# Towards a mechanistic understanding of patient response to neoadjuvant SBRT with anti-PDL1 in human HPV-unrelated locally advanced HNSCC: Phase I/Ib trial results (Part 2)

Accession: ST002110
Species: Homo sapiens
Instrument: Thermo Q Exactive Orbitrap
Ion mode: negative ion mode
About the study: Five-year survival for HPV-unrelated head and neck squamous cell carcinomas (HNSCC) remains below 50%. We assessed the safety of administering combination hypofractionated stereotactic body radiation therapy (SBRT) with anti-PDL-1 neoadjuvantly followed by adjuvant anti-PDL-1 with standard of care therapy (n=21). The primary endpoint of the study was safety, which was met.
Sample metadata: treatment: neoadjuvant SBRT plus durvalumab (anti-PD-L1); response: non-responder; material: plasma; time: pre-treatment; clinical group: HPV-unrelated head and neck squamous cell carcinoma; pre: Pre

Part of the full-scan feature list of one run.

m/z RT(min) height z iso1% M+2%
740.675 1.03 9.5e4 - - -
648.739 1.03 7.0e4 - - -
194.891 1.03 6.2e4 - - -
481.886 1.03 4.3e4 - - -
487.869 1.03 3.5e4 - - -
314.964 1.03 2.3e4 - - -
590.753 1.03 2.2e4 - - -
338.769 1.03 1.8e4 - - -
349.916 1.03 1.7e4 - - -
713.689 1.03 1.6e4 - - -
216.900 1.03 1.5e4 - - -
731.699 1.03 1.4e4 - - -
711.738 1.03 1.3e4 - - -
346.953 1.03 1.3e4 - - -
468.855 1.03 1.1e4 - - -
716.714 1.03 1.1e4 - - -
147.066 1.03 1.0e4 - - -
775.706 1.03 1.0e4 - - -
373.818 1.03 8.0e3 - - -
328.943 1.03 1.4e4 - - -
374.948 1.03 1.3e4 - - -
695.768 1.03 1.3e4 - - -
271.844 1.03 1.2e4 - - -
92.032 1.03 1.0e4 - - -
174.969 1.03 9.8e3 - - -
861.707 1.03 9.6e3 - - -
144.019 1.03 9.2e3 - - -
774.709 1.03 8.7e3 - - -
475.813 1.03 8.5e3 - - -
770.752 1.04 1.2e4 - - -
132.019 1.04 1.2e4 - - -
742.721 1.04 2.2e5 1 13 -
696.715 1.04 1.4e5 1 13 -
726.742 1.04 1.1e5 1 33 14
474.865 1.04 1.1e5 1 16 -
710.737 1.04 9.9e4 - - -
756.736 1.04 9.1e4 1 18 -
730.699 1.04 7.6e4 - - -
712.688 1.04 7.3e4 - - -
456.855 1.04 6.4e4 - - -
518.855 1.04 6.0e4 - - -
740.759 1.04 5.5e4 - - -
570.778 1.04 4.6e4 - - -
764.702 1.04 4.5e4 - - -
358.953 1.04 3.8e4 - - -
415.829 1.04 3.3e4 - - -
810.708 1.04 2.8e4 - - -
675.758 1.04 2.3e4 - - -
760.692 1.04 2.3e4 1 72 -
231.937 1.04 2.2e4 - - -
310.775 1.04 2.2e4 - - -
650.737 1.04 2.1e4 - - -
401.869 1.04 2.1e4 - - -
686.687 1.04 2.0e4 - - -
501.852 1.04 1.9e4 - - -
708.750 1.04 1.9e4 - - -
778.717 1.04 1.8e4 - - -
732.692 1.04 1.8e4 - - -
459.818 1.04 1.7e4 - - -
704.773 1.04 1.5e4 - - -
554.853 1.04 1.3e4 - - -
734.691 1.04 1.1e4 - - -
500.845 1.04 1.1e4 - - -
149.034 1.04 1.1e4 - - -
203.022 1.04 7.8e3 - - -
142.899 1.05 6.6e4 - - -
295.807 1.05 4.5e4 - - -
189.006 1.05 2.4e4 - - -
442.877 1.05 1.2e4 - - -
232.975 1.05 1.1e4 - - -
221.121 1.05 9.1e3 - - -
160.934 1.06 3.1e4 - - -
203.990 1.06 2.5e4 - - -
135.019 1.06 1.7e4 - - -
218.006 1.06 1.3e4 - - -
206.980 1.06 1.1e4 - - -
187.009 1.06 1.3e5 - - -
188.009 1.06 2.1e4 - - -
218.959 1.06 1.4e4 - - -
258.994 1.06 1.3e4 - - -
354.083 1.06 1.1e4 - - -
180.965 1.06 1.0e4 - - -
116.948 1.06 1.0e4 - - -
196.842 1.07 1.4e5 - - -
198.839 1.07 8.2e4 - - -
144.998 1.07 6.4e4 1 16 15
174.991 1.07 5.8e4 - - -
152.977 1.07 3.7e4 - - -
246.977 1.07 1.8e4 - - -
164.956 1.07 1.5e4 - - -
259.007 1.07 1.2e4 - - -
162.933 1.07 1.2e4 - - -
234.983 1.07 1.0e4 - - -
212.932 1.07 9.9e3 - - -
190.954 1.07 9.6e3 - - -
310.931 1.07 9.4e3 - - -
98.043 1.07 8.0e3 - - -
235.962 1.07 8.0e3 - - -
184.937 1.07 7.4e3 - - -
116.070 1.07 6.8e3 - - -
